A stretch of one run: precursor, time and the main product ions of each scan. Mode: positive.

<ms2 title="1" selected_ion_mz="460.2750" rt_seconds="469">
<mz>415.216 281.141 255.189 232.140 135.083 133.068 129.057 119.087 107.087 93.033</mz>
<I>8 9 7 8 45 17 9 100 19 8</I>
</ms2>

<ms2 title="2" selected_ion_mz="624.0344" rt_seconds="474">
<mz>624.032 622.029 558.016 540.005 477.987 475.993 455.988 415.971 413.977</mz>
<I>3 100 4 11 6 4 3 2 3</I>
</ms2>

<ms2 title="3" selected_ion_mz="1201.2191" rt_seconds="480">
<mz>656.352 616.183 217.121 204.087 159.093 158.093 138.057 136.074 129.102 110.097</mz>
<I>36 34 33 53 41 37 58 35 100 38</I>
</ms2>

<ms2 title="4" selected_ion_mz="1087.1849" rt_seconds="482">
<mz>1047.615 416.217 259.108 228.130 204.085 199.112 199.076 129.102 120.080 110.072</mz>
<I>35 32 31 31 32 36 31 100 72 31</I>
</ms2>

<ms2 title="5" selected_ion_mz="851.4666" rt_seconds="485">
<mz>314.134 235.105 226.157 197.126 186.127 159.091 136.075 129.102 120.079 110.072</mz>
<I>31 32 31 36 46 44 70 100 73 48</I>
</ms2>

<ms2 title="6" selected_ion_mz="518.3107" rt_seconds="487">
<mz>518.311 500.303 258.106 252.266 185.072 184.069 166.059 124.998 121.098 104.106</mz>
<I>12 3 4 2 6 100 4 13 4 20</I>
</ms2>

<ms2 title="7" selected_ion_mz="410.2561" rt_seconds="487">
<mz>410.260 392.241 361.292 336.223 256.257 239.248 238.245 198.043 173.012 123.081</mz>
<I>28 11 15 12 39 30 100 10 11 10</I>
</ms2>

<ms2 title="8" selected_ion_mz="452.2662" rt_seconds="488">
<mz>312.250 311.251 280.258 237.216 216.060 173.017 169.020 155.007 124.995 104.104</mz>
<I>16 100 12 10 7 7 7 7 7 7</I>
</ms2>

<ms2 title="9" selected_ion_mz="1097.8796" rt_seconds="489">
<mz>444.197 356.185 328.189 285.151 257.121 240.126 204.080 197.122 129.100 120.077</mz>
<I>38 93 55 53 100 39 45 51 51 60</I>
</ms2>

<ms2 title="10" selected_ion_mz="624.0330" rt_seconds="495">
<mz>624.035 622.029 558.016 540.005 477.989 475.992 415.970 413.975 393.969 331.953</mz>
<I>3 100 5 15 7 4 3 4 4 4</I>
</ms2>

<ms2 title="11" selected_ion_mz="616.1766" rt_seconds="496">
<mz>616.176 614.186 559.164 558.164 557.163 556.163 555.165 540.006 499.150 498.142</mz>
<I>100 7 6 15 45 3 3 3 2 2</I>
</ms2>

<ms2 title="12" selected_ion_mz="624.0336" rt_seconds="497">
<mz>624.031 622.030 558.018 540.006 477.987 475.994 455.985 413.973 393.970 331.952</mz>
<I>3 100 6 14 6 3 4 2 4 3</I>
</ms2>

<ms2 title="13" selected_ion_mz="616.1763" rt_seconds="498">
<mz>616.176 614.180 559.165 558.166 557.161 555.164 543.147 499.144 498.146 104.107</mz>
<I>100 9 3 13 37 4 3 3 3 3</I>
</ms2>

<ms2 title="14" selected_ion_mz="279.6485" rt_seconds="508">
<mz>192.957 184.075 180.960 166.064 162.948 136.932 125.001 118.922 112.992 104.109</mz>
<I>31 98 41 31 100 51 49 46 89 45</I>
</ms2>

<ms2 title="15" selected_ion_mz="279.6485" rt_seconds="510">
<mz>185.086 184.073 180.960 162.946 156.894 149.024 136.932 125.000 118.923 104.107</mz>
<I>26 100 79 99 25 22 71 56 47 59</I>
</ms2>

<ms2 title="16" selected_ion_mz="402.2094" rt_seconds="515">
<mz>402.210 385.203 384.198 351.218 342.150 336.199 313.115 294.151 290.120 264.103</mz>
<I>70 23 100 29 27 27 18 25 18 33</I>
</ms2>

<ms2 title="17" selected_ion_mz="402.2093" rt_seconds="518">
<mz>402.210 385.203 384.196 351.219 342.151 336.195 313.113 308.170 304.133 264.106</mz>
<I>98 32 100 46 27 25 28 32 25 29</I>
</ms2>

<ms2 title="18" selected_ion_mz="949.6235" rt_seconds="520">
<mz>498.345 497.342 496.339 478.329 184.073 104.107</mz>
<I>6 28 100 4 28 13</I>
</ms2>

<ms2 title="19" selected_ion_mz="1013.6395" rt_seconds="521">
<mz>1013.640 520.328 519.316 518.314 510.351 496.332 460.244 459.241 184.071 104.106</mz>
<I>18 12 27 100 4 16 9 35 7 39</I>
</ms2>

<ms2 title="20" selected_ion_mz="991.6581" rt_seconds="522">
<mz>991.657 498.337 497.335 496.334 478.322 184.071 104.106</mz>
<I>10 4 20 100 4 21 10</I>
</ms2>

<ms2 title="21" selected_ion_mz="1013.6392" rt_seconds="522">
<mz>1013.638 520.326 519.317 518.313 497.333 496.333 460.244 459.241 184.070 104.106</mz>
<I>18 13 28 100 4 15 12 37 6 48</I>
</ms2>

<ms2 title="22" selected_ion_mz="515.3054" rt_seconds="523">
<mz>515.305 478.321 460.244 459.241 313.267 240.095 184.070 162.944 146.979 104.105</mz>
<I>4 9 7 100 24 5 6 4 26 46</I>
</ms2>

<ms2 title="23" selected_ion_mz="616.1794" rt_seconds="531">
<mz>616.178 613.726 559.159 558.167 557.165 509.270 501.270 390.264 386.204 156.036</mz>
<I>100 7 7 16 34 7 7 15 7 7</I>
</ms2>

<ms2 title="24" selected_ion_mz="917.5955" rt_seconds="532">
<mz>481.310 480.306 462.298 439.298 438.295 420.287 340.291 339.287 284.294 266.283</mz>
<I>26 100 29 18 66 15 37 90 19 26</I>
</ms2>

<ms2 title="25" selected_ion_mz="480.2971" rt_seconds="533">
<mz>340.284 339.281 308.286 265.246 184.068 181.021 155.006 135.113 124.997 104.104</mz>
<I>31 100 24 5 13 5 8 6 8 12</I>
</ms2>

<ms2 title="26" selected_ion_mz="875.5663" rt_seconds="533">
<mz>440.290 439.289 438.286 420.275 364.251 284.285 267.281 266.277 155.007 129.098</mz>
<I>7 32 100 17 5 25 9 37 5 7</I>
</ms2>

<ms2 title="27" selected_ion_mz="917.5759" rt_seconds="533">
<mz>481.299 480.297 462.284 438.286 420.274 340.285 339.280 284.284 266.278 155.006</mz>
<I>17 93 24 63 12 29 100 18 15 12</I>
</ms2>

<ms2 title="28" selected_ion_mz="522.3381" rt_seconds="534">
<mz>522.336 504.325 339.277 258.100 185.070 184.068 166.057 124.996 104.104</mz>
<I>15 4 3 3 5 100 2 6 17</I>
</ms2>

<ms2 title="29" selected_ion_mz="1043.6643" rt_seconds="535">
<mz>1043.664 544.318 524.341 523.339 522.336 504.325 184.066 104.103</mz>
<I>17 3 6 31 100 6 27 16</I>
</ms2>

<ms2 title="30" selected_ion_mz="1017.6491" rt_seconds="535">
<mz>1017.649 544.310 524.341 523.337 522.336 504.319 497.322 496.321 184.066 104.103</mz>
<I>16 7 7 35 100 7 31 100 54 34</I>
</ms2>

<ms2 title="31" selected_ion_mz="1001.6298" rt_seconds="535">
<mz>544.317 524.342 523.338 522.336 504.324 482.334 481.332 480.326 184.067 104.104</mz>
<I>4 4 29 100 9 5 10 49 32 14</I>
</ms2>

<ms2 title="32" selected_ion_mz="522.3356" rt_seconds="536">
<mz>522.333 504.322 339.274 258.099 185.068 184.067 166.055 124.995 104.103</mz>
<I>18 3 4 3 6 100 2 8 22</I>
</ms2>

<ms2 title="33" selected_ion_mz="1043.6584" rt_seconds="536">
<mz>1043.660 544.312 524.335 523.335 522.332 505.325 504.322 185.068 184.065 104.103</mz>
<I>12 3 5 31 100 3 7 2 29 15</I>
</ms2>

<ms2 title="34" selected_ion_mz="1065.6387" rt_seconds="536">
<mz>1065.638 546.324 545.316 544.314 522.332 486.248 485.243 184.065 129.095 104.102</mz>
<I>17 6 29 100 10 14 36 8 3 28</I>
</ms2>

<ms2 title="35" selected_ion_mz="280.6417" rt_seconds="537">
<mz>228.964 184.065 180.946 162.939 149.015 136.925 124.995 118.916 112.987 104.099</mz>
<I>38 100 35 44 33 86 53 38 46 39</I>
</ms2>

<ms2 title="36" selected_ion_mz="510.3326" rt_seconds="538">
<mz>510.330 492.326 337.262 327.276 186.073 185.066 184.065 166.056 124.994 104.102</mz>
<I>13 3 5 6 4 8 100 3 6 16</I>
</ms2>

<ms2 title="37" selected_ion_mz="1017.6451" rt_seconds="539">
<mz>523.335 522.333 497.319 496.316 184.066 159.082 136.069 129.095 120.076 104.103</mz>
<I>39 100 22 95 41 16 15 17 16 49</I>
</ms2>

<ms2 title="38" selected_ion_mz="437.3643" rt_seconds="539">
<mz>403.315 402.326 386.306 385.301 384.317 364.253 284.289 267.281 266.279 145.098</mz>
<I>25 24 11 48 15 11 20 16 100 11</I>
</ms2>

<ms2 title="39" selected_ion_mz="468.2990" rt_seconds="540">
<mz>334.185 328.285 327.283 297.287 296.288 198.046 157.086 155.006 144.169 109.096</mz>
<I>5 19 100 5 39 5 6 13 7 8</I>
</ms2>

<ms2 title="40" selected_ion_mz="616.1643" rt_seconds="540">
<mz>616.162 614.175 601.152 559.167 558.156 557.146 555.152 498.141 313.145 104.105</mz>
<I>100 11 8 12 36 40 13 8 25 11</I>
</ms2>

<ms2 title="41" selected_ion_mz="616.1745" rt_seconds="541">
<mz>616.177 614.169 559.173 558.162 557.159 557.016 555.159 314.153 313.157 198.123</mz>
<I>100 15 8 20 47 8 8 8 14 10</I>
</ms2>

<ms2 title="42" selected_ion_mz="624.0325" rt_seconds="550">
<mz>624.032 622.029 558.015 540.006 477.988 475.993 455.984 413.976 393.968 331.952</mz>
<I>3 100 5 16 7 3 3 3 4 3</I>
</ms2>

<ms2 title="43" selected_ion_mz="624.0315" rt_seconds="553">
<mz>624.031 622.030 558.013 540.006 477.989 475.994 455.985 415.972 393.971 331.952</mz>
<I>3 100 4 14 6 3 3 2 4 2</I>
</ms2>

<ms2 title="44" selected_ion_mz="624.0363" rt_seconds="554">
<mz>624.036 622.029 558.019 540.006 477.989 475.992 455.987 413.976 393.971 331.954</mz>
<I>3 100 4 14 5 3 4 3 5 3</I>
</ms2>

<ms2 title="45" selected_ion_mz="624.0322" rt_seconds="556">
<mz>624.031 622.029 558.014 540.006 477.987 475.992 455.989 413.975 393.969 331.952</mz>
<I>3 100 5 16 8 4 3 3 3 3</I>
</ms2>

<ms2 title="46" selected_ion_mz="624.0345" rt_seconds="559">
<mz>624.036 622.029 558.013 540.005 477.989 475.989 455.985 415.971 393.971 331.953</mz>
<I>3 100 6 14 6 5 3 2 5 3</I>
</ms2>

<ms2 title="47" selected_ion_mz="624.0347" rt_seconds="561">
<mz>624.033 622.029 558.016 540.005 477.987 475.994 455.986 413.973 393.969 289.941</mz>
<I>3 100 5 16 7 3 5 3 3 2</I>
</ms2>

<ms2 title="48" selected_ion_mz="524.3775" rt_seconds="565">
<mz>524.376 506.365 341.308 258.113 185.079 184.076 166.065 125.002 104.108</mz>
<I>14 4 4 3 7 100 2 6 17</I>
</ms2>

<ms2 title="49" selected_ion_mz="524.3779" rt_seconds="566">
<mz>524.378 506.365 341.308 258.112 185.078 184.076 166.064 125.001 104.109</mz>
<I>13 4 4 2 6 100 2 7 20</I>
</ms2>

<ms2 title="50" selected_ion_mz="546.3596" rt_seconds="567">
<mz>546.356 506.372 488.284 487.283 477.238 342.315 341.308 184.074 146.985 104.108</mz>
<I>26 7 14 100 6 7 25 23 29 46</I>
</ms2>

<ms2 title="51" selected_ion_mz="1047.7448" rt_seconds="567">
<mz>1047.750 546.363 525.379 524.377 506.362 184.075 136.080 129.104 120.083 104.109</mz>
<I>15 11 36 100 11 33 14 13 14 27</I>
</ms2>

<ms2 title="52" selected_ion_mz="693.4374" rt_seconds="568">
<mz>693.435 518.086 454.235 340.310 301.120 215.089 209.097 187.102 149.013 136.068</mz>
<I>100 6 6 6 9 6 6 7 6 10</I>
</ms2>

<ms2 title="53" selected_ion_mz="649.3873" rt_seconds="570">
<mz>649.385 340.691 299.192 210.175 209.082 206.030 173.114 159.075 151.086 120.070</mz>
<I>100 5 5 5 6 6 8 6 5 5</I>
</ms2>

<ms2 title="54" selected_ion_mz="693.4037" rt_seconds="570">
<mz>693.409 691.330 621.963 227.081 217.802 169.120 156.062 149.101 136.062 126.134</mz>
<I>100 8 9 8 9 8 9 8 13 8</I>
</ms2>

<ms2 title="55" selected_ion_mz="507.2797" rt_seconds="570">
<mz>507.279 339.255 251.181 194.985 184.055 166.039 154.996 142.044 124.988 95.079</mz>
<I>100 9 10 11 22 8 11 8 9 9</I>
</ms2>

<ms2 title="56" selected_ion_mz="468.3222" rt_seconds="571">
<mz>448.302 392.274 313.327 312.310 295.306 294.303 173.014 155.003 142.020 98.980</mz>
<I>12 17 14 30 29 100 13 14 14 24</I>
</ms2>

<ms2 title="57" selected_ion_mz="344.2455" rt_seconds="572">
<mz>344.249 327.215 298.241 281.217 241.258 240.258 181.072 96.079 95.083 95.046</mz>
<I>60 18 50 14 16 100 14 17 18 16</I>
</ms2>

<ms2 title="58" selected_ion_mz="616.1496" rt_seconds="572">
<mz>616.150 614.159 558.145 557.137 498.123 443.070 360.052 335.107 248.825 184.067</mz>
<I>100 14 25 60 15 13 14 16 14 13</I>
</ms2>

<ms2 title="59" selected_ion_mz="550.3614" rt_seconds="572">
<mz>550.354 548.344 455.168 210.960 185.068 184.064 129.097 124.995 105.105 105.068</mz>
<I>6 9 7 6 12 100 6 8 5 6</I>
</ms2>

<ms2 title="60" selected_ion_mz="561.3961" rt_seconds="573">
<mz>561.397 373.215 342.072 314.030 295.154 289.015 281.161 197.167 162.943 94.068</mz>
<I>100 3 3 4 3 4 3 3 3 4</I>
</ms2>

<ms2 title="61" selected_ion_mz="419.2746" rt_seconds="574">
<mz>419.277 191.049 178.995 163.146 162.946 158.108 149.996 147.975 121.103 113.000</mz>
<I>100 9 8 13 8 8 9 8 8 8</I>
</ms2>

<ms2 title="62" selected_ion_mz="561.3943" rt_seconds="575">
<mz>561.392 504.273 482.753 461.235 443.232 253.929 213.053 167.934 141.060 138.016</mz>
<I>100 9 7 9 8 7 8 7 8 6</I>
</ms2>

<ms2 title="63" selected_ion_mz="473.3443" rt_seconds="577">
<mz>473.344 471.246 405.156 351.132 338.278 337.276 266.898 154.119 136.928 134.981</mz>
<I>100 12 3 3 4 4 3 3 3 4</I>
</ms2>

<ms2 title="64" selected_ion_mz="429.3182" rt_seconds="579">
<mz>429.317 394.746 339.224 307.803 249.125 223.948 169.026 136.929 132.107 112.999</mz>
<I>100 4 4 3 3 3 14 5 3 9</I>
</ms2>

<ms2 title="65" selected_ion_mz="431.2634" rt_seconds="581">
<mz>429.325 348.261 215.063 211.973 169.027 166.916 153.023 126.039 115.098 113.002</mz>
<I>92 13 18 13 100 12 12 12 13 82</I>
</ms2>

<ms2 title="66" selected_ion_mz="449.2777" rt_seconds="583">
<mz>339.294 338.285 337.284 245.231 187.042 170.034 169.031 161.136 147.119 113.003</mz>
<I>14 14 90 9 9 8 100 9 8 84</I>
</ms2>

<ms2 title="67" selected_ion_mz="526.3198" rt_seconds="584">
<mz>524.379 354.303 342.311 341.309 339.297 185.079 184.075 173.022 155.012 104.108</mz>
<I>17 16 28 100 9 12 74 15 18 17</I>
</ms2>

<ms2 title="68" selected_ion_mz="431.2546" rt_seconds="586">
<mz>429.317 263.236 170.033 169.026 160.129 139.020 136.080 115.011 114.009 113.000</mz>
<I>36 21 18 100 11 12 11 13 13 63</I>
</ms2>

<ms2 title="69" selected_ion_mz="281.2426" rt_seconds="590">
<mz>239.138 224.087 220.113 174.902 172.955 151.032 150.021 149.020 109.100 107.071</mz>
<I>7 8 8 9 8 8 12 100 12 7</I>
</ms2>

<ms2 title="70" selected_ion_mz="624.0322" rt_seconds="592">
<mz>624.036 622.029 558.017 540.005 477.987 475.994 455.985 415.974 413.974 393.970</mz>
<I>3 100 4 15 5 3 3 3 2 4</I>
</ms2>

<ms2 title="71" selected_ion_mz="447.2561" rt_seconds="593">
<mz>447.257 338.280 337.279 313.280 263.242 187.044 169.030 113.003 109.103 95.087</mz>
<I>18 21 100 39 16 19 82 86 16 16</I>
</ms2>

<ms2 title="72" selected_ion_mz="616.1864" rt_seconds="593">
<mz>616.188 614.198 559.184 558.173 557.172 514.745 417.120 379.214 175.038 130.073</mz>
<I>100 10 11 19 43 11 10 10 12 10</I>
</ms2>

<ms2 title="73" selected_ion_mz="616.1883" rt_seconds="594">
<mz>616.187 614.171 558.182 557.181 540.023 498.160 415.259 321.248 262.949 135.041</mz>
<I>100 16 25 23 19 13 14 34 14 13</I>
</ms2>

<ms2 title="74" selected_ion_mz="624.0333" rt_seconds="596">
<mz>624.035 622.029 558.015 540.006 477.989 475.992 455.986 415.972 413.975 393.971</mz>
<I>3 100 4 12 7 5 3 3 3 3</I>
</ms2>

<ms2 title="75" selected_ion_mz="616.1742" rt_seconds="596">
<mz>616.174 557.167 430.967 327.236 324.083 321.244 304.970 303.223 213.056 120.081</mz>
<I>100 60 12 14 13 22 13 14 14 14</I>
</ms2>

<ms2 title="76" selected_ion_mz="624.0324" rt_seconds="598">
<mz>624.031 622.029 558.018 540.006 477.988 475.993 455.985 413.974 393.969 331.954</mz>
<I>4 100 5 15 6 4 4 2 4 3</I>
</ms2>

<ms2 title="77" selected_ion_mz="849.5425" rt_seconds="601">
<mz>408.267 407.264 315.280 314.285 313.281 170.033 169.029 159.095 120.084 113.001</mz>
<I>7 30 8 30 100 9 66 9 7 11</I>
</ms2>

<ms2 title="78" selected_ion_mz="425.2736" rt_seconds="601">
<mz>315.286 314.284 313.280 257.253 239.240 187.040 170.033 169.029 113.003 95.088</mz>
<I>6 17 100 6 6 6 5 85 56 6</I>
</ms2>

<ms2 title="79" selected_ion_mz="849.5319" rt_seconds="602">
<mz>559.648 408.268 407.258 314.277 313.277 239.238 187.036 170.031 169.027 113.000</mz>
<I>6 9 22 9 100 6 8 9 75 5</I>
</ms2>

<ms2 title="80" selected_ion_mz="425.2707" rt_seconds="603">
<mz>314.279 313.277 239.239 187.038 170.031 169.028 165.167 113.001 109.101 95.086</mz>
<I>20 100 11 12 4 93 5 70 4 6</I>
</ms2>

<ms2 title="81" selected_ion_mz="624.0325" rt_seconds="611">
<mz>624.035 622.029 558.016 540.004 477.989 475.992 455.987 413.974 393.967 331.951</mz>
<I>3 100 5 14 8 4 3 3 5 2</I>
</ms2>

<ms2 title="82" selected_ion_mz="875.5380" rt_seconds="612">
<mz>448.253 447.245 433.266 407.259 340.289 339.288 314.274 313.272 169.027 112.998</mz>
<I>18 46 23 17 27 68 18 72 100 19</I>
</ms2>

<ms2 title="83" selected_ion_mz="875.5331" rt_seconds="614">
<mz>448.250 447.242 433.267 407.252 340.286 339.288 313.272 187.033 169.024 120.079</mz>
<I>21 19 15 16 15 57 64 15 100 20</I>
</ms2>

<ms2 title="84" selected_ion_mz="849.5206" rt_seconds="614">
<mz>407.250 339.287 314.272 313.270 233.161 200.144 187.033 169.025 129.104 102.052</mz>
<I>27 14 32 100 13 14 13 87 29 16</I>
</ms2>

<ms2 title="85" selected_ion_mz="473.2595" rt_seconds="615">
<mz>473.257 380.276 379.275 363.286 340.288 339.287 313.277 265.241 169.024 134.980</mz>
<I>100 11 20 12 20 74 14 11 13 61</I>
</ms2>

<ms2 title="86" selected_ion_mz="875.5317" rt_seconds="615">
<mz>448.245 447.242 433.268 407.249 339.284 314.273 313.269 169.025 129.102 112.999</mz>
<I>19 16 10 15 100 22 73 73 13 24</I>
</ms2>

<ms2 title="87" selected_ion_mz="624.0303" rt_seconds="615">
<mz>624.029 622.023 558.010 540.000 477.985 475.989 455.983 413.973 393.968 331.950</mz>
<I>3 100 6 13 6 3 5 3 4 3</I>
</ms2>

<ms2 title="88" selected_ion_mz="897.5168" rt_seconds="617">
<mz>474.262 473.260 448.245 447.246 433.271 339.288 337.275 169.026 134.982 120.084</mz>
<I>28 100 17 70 14 75 12 52 16 13</I>
</ms2>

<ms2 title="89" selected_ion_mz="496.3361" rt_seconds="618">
<mz>340.285 339.288 323.361 322.343 187.035 184.071 169.028 156.963 124.941 113.000</mz>
<I>23 100 18 49 24 36 74 29 24 26</I>
</ms2>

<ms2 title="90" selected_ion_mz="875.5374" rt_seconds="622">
<mz>433.268 407.253 341.290 340.291 339.289 314.274 313.271 187.034 169.025 112.998</mz>
<I>15 23 11 19 68 12 58 15 100 15</I>
</ms2>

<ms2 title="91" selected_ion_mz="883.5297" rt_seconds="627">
<mz>474.265 473.254 447.239 433.264 339.286 207.109 169.023 129.097 120.079 113.003</mz>
<I>32 48 15 29 34 14 100 19 18 15</I>
</ms2>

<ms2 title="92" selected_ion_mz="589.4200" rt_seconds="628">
<mz>589.419 530.094 406.245 346.172 340.199 317.220 176.123 140.066 135.081 133.062</mz>
<I>100 7 7 8 8 7 7 7 7 7</I>
</ms2>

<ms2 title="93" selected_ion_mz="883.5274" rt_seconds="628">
<mz>474.261 473.256 447.242 340.307 339.285 245.124 169.022 134.979 129.100 120.080</mz>
<I>28 76 14 14 29 15 100 15 24 20</I>
</ms2>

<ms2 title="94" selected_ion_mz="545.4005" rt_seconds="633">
<mz>545.396 461.221 399.129 253.951 228.938 222.033 209.076 200.922 195.057 100.084</mz>
<I>100 11 10 10 18 10 11 12 10 10</I>
</ms2>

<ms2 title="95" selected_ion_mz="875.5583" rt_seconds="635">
<mz>473.259 447.255 433.276 340.299 339.295 314.283 313.274 169.028 129.106 120.081</mz>
<I>16 14 19 18 55 14 41 100 20 16</I>
</ms2>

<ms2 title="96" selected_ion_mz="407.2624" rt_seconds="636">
<mz>251.047 185.017 184.077 169.028 155.017 139.021 114.006 113.001 94.990 73.074</mz>
<I>20 5 5 100 5 5 7 66 7 5</I>
</ms2>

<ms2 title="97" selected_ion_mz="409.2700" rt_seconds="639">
<mz>171.029 170.024 169.025 139.018 137.000 121.099 115.005 114.003 113.000 94.989</mz>
<I>4 7 100 4 6 4 4 5 95 15</I>
</ms2>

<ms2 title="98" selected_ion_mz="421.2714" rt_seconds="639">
<mz>313.273 311.186 270.236 191.176 169.027 155.010 146.011 137.130 112.998 98.986</mz>
<I>11 13 11 11 100 22 10 11 61 13</I>
</ms2>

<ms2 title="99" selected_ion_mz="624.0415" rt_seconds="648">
<mz>624.037 622.036 558.022 540.009 477.992 475.997 455.992 415.975 413.976 393.975</mz>
<I>3 100 6 15 6 3 4 3 3 3</I>
</ms2>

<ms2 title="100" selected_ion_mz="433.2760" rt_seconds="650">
<mz>433.278 431.259 201.129 191.008 169.027 147.119 123.118 113.001 95.088 94.990</mz>
<I>8 14 7 5 100 8 6 75 7 5</I>
</ms2>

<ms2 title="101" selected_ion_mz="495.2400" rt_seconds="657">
<mz>495.238 465.224 464.219 463.216 369.293 339.284 184.066 169.024 156.962 104.104</mz>
<I>100 14 19 32 22 29 17 36 28 16</I>
</ms2>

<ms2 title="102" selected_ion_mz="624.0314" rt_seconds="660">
<mz>624.032 622.030 558.016 540.005 477.988 475.993 455.986 413.977 393.970 331.955</mz>
<I>3 100 5 15 6 5 4 3 4 3</I>
</ms2>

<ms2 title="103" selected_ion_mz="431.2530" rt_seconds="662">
<mz>431.255 337.266 316.205 186.030 169.070 169.025 150.957 135.106 113.000 95.084</mz>
<I>35 15 9 9 10 100 9 9 82 9</I>
</ms2>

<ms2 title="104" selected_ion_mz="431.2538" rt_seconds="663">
<mz>431.255 358.859 339.292 277.092 191.006 171.011 170.022 169.025 133.021 113.000</mz>
<I>18 8 12 8 10 8 8 100 8 51</I>
</ms2>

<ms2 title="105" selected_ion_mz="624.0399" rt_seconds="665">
<mz>624.038 622.036 558.024 541.014 540.011 477.995 475.997 455.991 413.981 393.973</mz>
<I>3 100 5 2 12 6 3 4 2 3</I>
</ms2>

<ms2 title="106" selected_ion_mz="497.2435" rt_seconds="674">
<mz>497.242 495.229 466.225 465.220 463.198 342.289 341.293 169.020 156.956 112.993</mz>
<I>100 15 19 56 15 15 19 23 79 22</I>
</ms2>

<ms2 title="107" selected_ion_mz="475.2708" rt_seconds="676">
<mz>475.271 473.255 443.247 381.292 363.168 342.301 341.298 339.286 209.012 134.979</mz>
<I>100 27 9 14 11 23 91 13 10 51</I>
</ms2>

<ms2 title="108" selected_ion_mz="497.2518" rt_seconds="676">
<mz>497.251 495.238 466.234 465.225 463.208 341.299 212.987 169.025 156.960 124.935</mz>
<I>100 23 11 58 11 22 21 18 52 15</I>
</ms2>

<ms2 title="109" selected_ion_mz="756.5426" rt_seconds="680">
<mz>756.538 699.497 697.477 574.476 573.470 475.267 184.071 171.108 146.980 125.002</mz>
<I>11 7 13 8 18 9 100 7 22 12</I>
</ms2>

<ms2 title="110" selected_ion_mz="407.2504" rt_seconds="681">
<mz>343.195 337.201 320.180 234.034 226.014 169.024 148.014 112.999 94.989 56.954</mz>
<I>13 11 10 11 10 100 11 71 12 13</I>
</ms2>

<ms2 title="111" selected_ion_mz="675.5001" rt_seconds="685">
<mz>675.497 673.495 600.111 445.086 351.045 336.176 333.130 321.243 236.973 232.181</mz>
<I>100 7 7 7 7 9 8 7 7 7</I>
</ms2>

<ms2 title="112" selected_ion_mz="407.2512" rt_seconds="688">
<mz>407.254 339.226 321.208 215.105 209.046 184.070 169.025 112.999 109.062 97.105</mz>
<I>21 12 13 12 11 16 100 77 11 13</I>
</ms2>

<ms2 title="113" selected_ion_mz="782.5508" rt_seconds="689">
<mz>782.551 780.534 723.476 599.491 577.507 498.252 497.250 465.220 184.069 146.979</mz>
<I>25 13 33 26 19 52 100 10 39 51</I>
</ms2>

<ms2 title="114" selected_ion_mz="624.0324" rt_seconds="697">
<mz>624.034 622.028 558.015 540.003 477.991 475.992 455.987 415.971 413.975 393.970</mz>
<I>3 100 6 16 6 4 4 3 3 4</I>
</ms2>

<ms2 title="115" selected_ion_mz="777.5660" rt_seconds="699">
<mz>777.565 656.381 637.387 598.502 499.244 497.259 457.281 435.738 421.189 328.009</mz>
<I>100 8 9 10 8 16 9 7 9 8</I>
</ms2>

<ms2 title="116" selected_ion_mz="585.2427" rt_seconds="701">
<mz>557.981 455.971 301.141 300.127 299.175 299.125 287.130 271.132 257.229 240.109</mz>
<I>4 4 17 21 6 100 4 8 4 5</I>
</ms2>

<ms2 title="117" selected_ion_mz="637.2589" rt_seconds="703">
<mz>637.259 582.201 581.199 526.143 525.146 393.056 338.000 336.999 239.028 147.107</mz>
<I>29 39 100 14 40 35 9 36 12 16</I>
</ms2>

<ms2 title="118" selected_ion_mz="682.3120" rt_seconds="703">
<mz>682.315 638.257 637.256 583.215 582.198 581.206 525.138 393.059 337.032 337.003</mz>
<I>10 45 50 20 34 100 19 24 15 12</I>
</ms2>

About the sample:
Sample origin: Homo sapiens
Instrument: maXis
Study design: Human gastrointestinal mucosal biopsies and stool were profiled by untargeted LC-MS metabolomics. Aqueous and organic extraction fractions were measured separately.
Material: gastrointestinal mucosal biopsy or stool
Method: aqueous extract, maXis
Data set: Human dataset
Keywords: Human, Gastrointestinal tract
MassIVE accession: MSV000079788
